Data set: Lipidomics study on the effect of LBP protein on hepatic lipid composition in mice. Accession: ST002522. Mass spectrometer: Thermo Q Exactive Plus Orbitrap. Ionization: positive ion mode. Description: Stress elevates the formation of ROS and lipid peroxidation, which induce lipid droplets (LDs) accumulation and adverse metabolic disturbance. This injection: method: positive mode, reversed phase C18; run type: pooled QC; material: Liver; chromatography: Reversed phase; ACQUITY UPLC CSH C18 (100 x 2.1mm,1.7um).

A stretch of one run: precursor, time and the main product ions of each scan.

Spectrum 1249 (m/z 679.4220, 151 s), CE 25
strong (>30%): 679.421
weak (<5%): 169.848 169.864 184.074 227.135 455.696 607.092

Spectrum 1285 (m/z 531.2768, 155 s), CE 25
strong (>30%): 119.086
medium (5-30%): 133.066
weak (<5%): 229.939 472.290

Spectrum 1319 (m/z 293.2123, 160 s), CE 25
strong (>30%): 275.202 293.209
medium (5-30%): 79.055 81.071 90.977 93.071 95.086 107.086 109.102 111.081 117.071 121.101 123.118 125.097 131.086 135.081 135.118 137.060 137.096 147.117 151.112 159.118 163.112 173.133 223.132 229.196 247.206 257.192 275.235

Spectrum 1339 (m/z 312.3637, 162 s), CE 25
strong (>30%): 312.364
weak (<5%): 78.088 99.978 185.159 228.802 276.204 277.217 280.236 288.928 294.213 295.228

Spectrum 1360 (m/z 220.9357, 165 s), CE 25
strong (>30%): 90.978
weak (<5%): 81.071 93.071 95.086 119.087 161.097 161.133 179.904 203.108

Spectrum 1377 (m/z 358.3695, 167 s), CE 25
strong (>30%): 358.369
weak (<5%): 340.357

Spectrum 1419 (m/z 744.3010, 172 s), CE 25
strong (>30%): 465.237 527.208 595.196
medium (5-30%): 104.108 184.075 355.072 487.283 630.306 641.187
weak (<5%): 86.097 136.982 144.866 165.180 176.066 262.083 299.063 359.032 429.087 546.355

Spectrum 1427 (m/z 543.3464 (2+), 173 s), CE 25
strong (>30%): 104.108 543.346
medium (5-30%): 86.097 341.306 506.363 513.810 562.320 982.581
weak (<5%): 240.101 373.197 477.231 506.291

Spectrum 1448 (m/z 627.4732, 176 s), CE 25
strong (>30%): 104.108
weak (<5%): 184.074

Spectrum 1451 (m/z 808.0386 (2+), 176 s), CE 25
strong (>30%): 104.108 487.281 546.355
medium (5-30%): 86.097 184.074 488.285 547.358 1069.721
weak (<5%): 105.111 146.982 227.249 301.541 341.310 487.200 1070.710

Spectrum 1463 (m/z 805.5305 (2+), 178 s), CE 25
strong (>30%): 104.108
medium (5-30%): 506.360 543.347 805.531 982.579
weak (<5%): 86.097 184.073 465.236 513.808 543.846 983.579 1505.939 1506.931

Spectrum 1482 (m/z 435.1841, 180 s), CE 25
strong (>30%): 435.184
medium (5-30%): 367.196
weak (<5%): 86.986 154.124 171.150 228.800

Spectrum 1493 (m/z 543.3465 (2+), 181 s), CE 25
strong (>30%): 104.108 543.345
medium (5-30%): 86.097 301.550 341.306 482.212 506.364 513.811 562.316 982.582
weak (<5%): 81.334 93.058 104.357 106.830 126.209 135.597 141.658 144.885 186.538 224.838 234.680 240.099 477.228 484.251

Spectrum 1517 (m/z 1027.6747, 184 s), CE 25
strong (>30%): 104.108 487.281 546.355
weak (<5%): 86.097 146.983 184.075 341.306 465.238 905.454

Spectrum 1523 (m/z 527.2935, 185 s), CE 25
strong (>30%): 104.108 466.241 527.292
medium (5-30%): 105.111 167.980 184.074 185.078 186.079 465.237 484.250 509.374
weak (<5%): 86.097 106.112 168.983 185.992 187.082 234.996 342.310 373.212 466.318

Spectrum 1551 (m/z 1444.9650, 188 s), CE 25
strong (>30%): 341.306 464.315 482.326
medium (5-30%): 104.108 421.270
weak (<5%): 310.311 465.238

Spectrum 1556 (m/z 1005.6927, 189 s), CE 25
strong (>30%): 104.108 184.074 524.373
medium (5-30%): 506.361

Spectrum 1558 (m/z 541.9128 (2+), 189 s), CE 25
strong (>30%): 477.231 740.494
medium (5-30%): 227.227 282.279 301.554 401.276 459.223 481.211 495.240 518.257 520.274 758.502
weak (<5%): 87.091 87.652 89.060 98.261 103.018 104.108 105.071 176.974 201.506 237.736 265.254 380.146 411.303 418.836 468.221 917.082

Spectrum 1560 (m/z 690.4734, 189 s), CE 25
strong (>30%): 184.074
medium (5-30%): 690.472
weak (<5%): 86.097

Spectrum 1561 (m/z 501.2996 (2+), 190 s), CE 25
strong (>30%): 613.221 879.487 897.500
medium (5-30%): 77.012 87.249 92.500 101.129 139.700 184.713 226.635 227.128 245.140 301.521 301.559 313.275 341.307 477.229 482.644 483.368 631.238 842.337 915.496 940.532

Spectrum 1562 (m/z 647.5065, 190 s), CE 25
strong (>30%): 366.233
medium (5-30%): 338.237 407.259
weak (<5%): 291.967 320.227 384.243 426.290

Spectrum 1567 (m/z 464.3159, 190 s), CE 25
strong (>30%): 155.011 182.902 310.312 421.272 436.234 464.314
medium (5-30%): 267.269 341.305 377.199 418.169

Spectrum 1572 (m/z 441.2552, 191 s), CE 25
strong (>30%): 354.210 382.205
medium (5-30%): 83.086 113.068 284.871 335.192 339.221 349.172 353.204 367.179 373.213 395.242 413.258
weak (<5%): 116.037

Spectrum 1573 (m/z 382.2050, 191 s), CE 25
strong (>30%): 354.210
medium (5-30%): 352.194 382.207
weak (<5%): 336.203

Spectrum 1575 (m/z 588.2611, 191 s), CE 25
strong (>30%): 527.207
medium (5-30%): 468.218 542.256 568.232
weak (<5%): 247.962 275.994 545.215

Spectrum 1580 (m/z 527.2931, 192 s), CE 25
strong (>30%): 466.241 527.292
medium (5-30%): 104.108 105.111 167.980 184.074 185.077 186.079 465.235
weak (<5%): 144.892 185.991 234.996 342.309 373.210 386.276 466.318 484.255 509.370

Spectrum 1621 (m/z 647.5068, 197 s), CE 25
strong (>30%): 366.233
medium (5-30%): 338.237 407.259
weak (<5%): 320.226 384.243 426.289

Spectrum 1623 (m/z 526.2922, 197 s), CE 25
strong (>30%): 184.074 465.237 526.289
medium (5-30%): 104.108 105.111 167.980 185.077 186.078 341.306 385.277 483.249 508.370
weak (<5%): 86.097 89.061 133.087 185.991 227.246 234.998 327.203

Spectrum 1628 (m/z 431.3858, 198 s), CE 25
strong (>30%): 81.071 89.119 95.050 95.086 109.103 173.133 175.148 228.196 362.204 372.177 389.272

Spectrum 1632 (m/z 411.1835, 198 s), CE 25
strong (>30%): 411.183
medium (5-30%): 343.196 370.228
weak (<5%): 95.086 110.917 152.920 230.129 317.874
